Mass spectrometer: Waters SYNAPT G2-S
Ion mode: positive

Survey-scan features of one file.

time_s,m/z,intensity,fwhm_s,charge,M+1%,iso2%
1212,834.753,4.9e2,69,-,-,-
1216,104.107,1.3e3,79,-,-,-
1216,780.138,9.0e2,37,-,-,-
1216,393.208,6.7e2,165,-,-,-
1216,546.396,4.4e2,29,-,-,-
1216,837.609,4.3e2,29,-,-,-
1216,570.595,4.2e2,37,-,-,-
1220,129.102,9.1e2,78,-,-,-
1220,843.662,7.0e2,45,-,-,-
1220,665.457,5.7e2,69,-,-,-
1220,437.315,4.8e2,57,-,-,-
1220,703.498,4.4e2,61,-,-,-
1220,335.340,4.2e2,95,-,-,-
1220,565.514,3.7e2,34,-,-,-
1220,787.582,3.6e2,17,-,-,-
1225,111.092,1.3e3,57,-,-,-
1225,357.064,9.2e2,34,-,-,-
1225,504.101,5.5e2,32,-,-,-
1225,304.741,5.2e2,25,-,-,-
1225,437.205,4.8e2,69,-,-,-
1225,498.239,4.5e2,57,-,-,-
1225,371.106,4.4e2,29,-,-,-
1225,450.608,3.9e2,54,-,-,-
1228,214.254,1.0e3,71,-,-,-
1228,829.672,6.9e2,53,-,-,-
1228,537.489,6.5e2,29,-,-,-
1228,685.434,6.3e2,41,-,-,-
1228,693.442,5.4e2,93,-,-,-
1228,311.296,5.3e2,36,-,-,-
1228,782.153,4.9e2,41,-,-,-
1228,473.311,4.8e2,34,-,-,-
1228,591.382,4.6e2,34,-,-,-
1228,615.174,4.2e2,29,-,-,-
1228,328.213,3.5e2,49,-,-,-
1233,252.170,1.0e3,111,-,-,-
1233,760.574,8.1e2,78,-,-,-
1233,533.339,8.0e2,49,-,-,-
1233,374.337,7.4e2,53,-,-,-
1233,761.389,6.9e2,164,-,-,-
1233,144.102,6.5e2,15,-,-,-
1233,399.355,5.7e2,34,-,-,-
1233,136.062,4.6e2,181,-,-,-
1233,246.183,4.6e2,20,-,-,-
1233,227.187,4.3e2,32,-,-,-
1233,468.387,4.2e2,53,-,-,-
1237,320.294,9.7e2,328,-,-,-
1237,445.291,8.3e2,210,-,-,-
1237,709.447,7.0e2,65,-,-,-
1237,635.416,5.1e2,53,-,-,-
1237,753.460,5.0e2,20,-,-,-
1237,814.636,4.9e2,41,-,-,-
1237,313.320,4.7e2,34,-,-,-
1237,649.413,4.7e2,45,-,-,-
1237,116.891,4.4e2,74,-,-,-
1240,310.202,2.6e3,37,-,-,-
1240,815.652,8.2e2,46,-,-,-
1240,605.393,7.9e2,69,-,-,-
1240,182.173,6.9e2,227,-,-,-
1240,452.606,6.8e2,176,-,-,-
1240,556.440,6.3e2,83,-,-,-
1240,338.687,5.6e2,57,-,-,-
1240,260.760,5.3e2,160,-,-,-
1240,179.035,5.2e2,122,-,-,-
1240,571.269,4.5e2,42,-,-,-
1240,732.534,3.6e2,34,-,-,-
1240,824.760,3.3e2,61,-,-,-
1240,437.231,3.3e2,49,-,-,-
1240,460.475,3.2e2,24,-,-,-
1245,836.244,1.8e3,66,-,-,-
1245,705.121,1.2e3,62,-,-,-
1245,178.122,7.5e2,296,-,-,-
1245,318.719,7.4e2,218,-,-,-
1249,104.107,2.1e3,44,-,-,-
1249,156.042,5.1e2,25,-,-,-
1249,707.136,5.1e2,37,-,-,-
1249,345.738,3.2e2,25,-,-,-
1253,780.145,1.1e3,29,-,-,-
1253,665.421,1.0e3,54,-,-,-
1253,362.368,8.9e2,176,-,-,-
1253,311.203,6.3e2,69,-,-,-
1253,672.527,5.7e2,32,-,-,-
1253,175.145,5.4e2,50,-,-,-
1253,748.542,4.1e2,29,-,-,-
1253,461.194,3.6e2,25,-,-,-
1253,542.264,3.4e2,29,-,-,-
1257,376.355,8.8e2,123,-,-,-
1257,170.129,7.8e2,83,-,-,-
1257,119.087,5.8e2,32,-,-,-
1257,459.286,5.8e2,69,-,-,-
1257,549.486,5.2e2,29,-,-,-
1257,334.695,5.0e2,37,-,-,-
1257,678.469,3.8e2,20,-,-,-
1257,561.357,3.7e2,25,-,-,-
1257,349.188,3.1e2,24,-,-,-
1262,688.188,1.4e3,32,-,-,-
1262,533.345,8.3e2,37,-,-,-
1262,731.127,6.8e2,93,-,-,-
1262,222.168,6.7e2,78,-,-,-
1262,805.417,5.7e2,95,-,-,-
1262,239.149,5.0e2,49,-,-,-
1262,813.601,4.7e2,49,-,-,-
1265,259.281,9.5e2,45,-,-,-
1265,307.201,9.2e2,119,-,-,-
1265,561.369,7.2e2,111,-,-,-
1265,591.381,6.8e2,29,-,-,-
1265,792.662,6.4e2,86,-,-,-
1265,389.396,5.8e2,139,-,-,-
1265,842.662,5.7e2,74,-,-,-
1265,399.360,5.7e2,37,-,-,-
1265,427.388,5.6e2,144,-,-,-
1265,705.506,5.0e2,32,-,-,-
1265,759.571,5.0e2,25,-,-,-
1265,325.326,4.0e2,24,-,-,-
1265,289.776,3.3e2,29,-,-,-
1269,575.499,6.6e2,71,-,-,-
1269,564.606,4.8e2,53,-,-,-
1269,162.900,4.8e2,53,-,-,-
1269,226.144,4.7e2,32,-,-,-
1269,212.201,4.4e2,53,-,-,-
1269,158.128,4.2e2,69,-,-,-
1274,723.503,1.4e3,37,-,-,-
1274,547.358,6.2e2,139,-,-,-
1274,280.192,6.1e2,29,-,-,-
1274,835.592,6.0e2,53,-,-,-
1274,184.169,6.0e2,71,-,-,-
1274,649.426,5.7e2,111,-,-,-
1274,128.118,4.9e2,37,-,-,-
1274,566.621,4.6e2,29,-,-,-
1277,327.381,1.1e3,396,-,-,-
1277,787.587,7.5e2,41,-,-,-
1277,751.562,7.2e2,49,-,-,-
1277,564.356,6.6e2,201,-,-,-
1277,328.207,6.3e2,62,-,-,-
1277,429.279,4.9e2,37,-,-,-
1277,796.733,4.1e2,34,-,-,-
1277,308.230,3.5e2,25,-,-,-
1277,763.225,3.1e2,25,-,-,-
1282,591.386,7.6e2,86,-,-,-
1282,503.333,7.4e2,222,-,-,-
1282,262.758,6.7e2,206,-,-,-
1282,801.629,5.8e2,66,-,-,-
1282,697.649,4.4e2,49,-,-,-
1282,810.754,4.2e2,49,-,-,-
1282,479.626,3.9e2,42,-,-,-
1286,607.387,1.0e3,201,-,-,-
1286,830.660,8.5e2,69,-,-,-
1286,761.383,7.1e2,95,-,-,-
1286,746.554,7.0e2,222,-,-,-
1286,845.707,6.9e2,29,-,-,-
1286,304.741,6.0e2,41,-,-,-
1286,357.238,5.8e2,32,-,-,-
1286,839.619,5.6e2,37,-,-,-
1286,815.626,5.5e2,16,-,-,-
1286,338.687,5.2e2,32,-,-,-
1286,822.750,5.2e2,132,-,-,-
1286,633.112,4.7e2,53,-,-,-
1286,589.403,4.4e2,34,-,-,-
1291,585.285,1.4e3,95,-,-,-
1291,837.241,8.3e2,66,-,-,-
1291,523.296,7.7e2,29,-,-,-
1291,693.449,7.3e2,53,-,-,-
1291,605.401,7.0e2,32,-,-,-
1291,533.338,6.3e2,54,-,-,-
1291,144.928,5.8e2,128,-,-,-
1291,747.548,5.7e2,57,-,-,-
1291,371.323,4.8e2,32,-,-,-
1291,402.349,4.6e2,25,-,-,-
1291,790.597,4.2e2,103,-,-,-
1294,841.673,1.2e3,74,-,-,-
1294,629.310,1.0e3,115,-,-,-
1294,577.368,8.9e2,181,-,-,-
1294,473.321,7.3e2,69,-,-,-
1294,206.117,6.8e2,268,-,-,-
1294,393.207,6.5e2,41,-,-,-
1294,266.196,6.4e2,73,-,-,-
1294,801.641,6.0e2,46,-,-,-
1294,351.139,4.7e2,71,-,-,-
1294,373.219,4.0e2,41,-,-,-
1294,758.571,3.9e2,37,-,-,-
1294,213.241,3.2e2,29,-,-,-
1298,817.652,1.5e3,29,-,-,-
1298,793.542,5.2e2,95,-,-,-
1298,827.657,5.2e2,57,-,-,-
1298,848.759,3.9e2,24,-,-,-
1303,541.260,1.5e3,90,-,-,-
1303,673.336,1.0e3,130,-,-,-
1303,846.695,8.5e2,61,-,-,-
1303,685.441,6.0e2,32,-,-,-
1303,299.162,4.3e2,69,-,-,-
1306,706.137,1.1e3,22,-,-,-
1306,282.050,9.9e2,161,-,-,-
1306,318.278,7.3e2,242,-,-,-
1306,227.180,6.8e2,37,-,-,-
1306,828.652,6.5e2,111,-,-,-
1306,505.104,5.7e2,25,-,-,-
1311,830.673,7.1e2,37,-,-,-
1311,717.514,7.0e2,169,-,-,-
1311,600.470,6.0e2,49,-,-,-
1311,759.555,5.8e2,95,-,-,-
1311,509.362,5.5e2,24,-,-,-
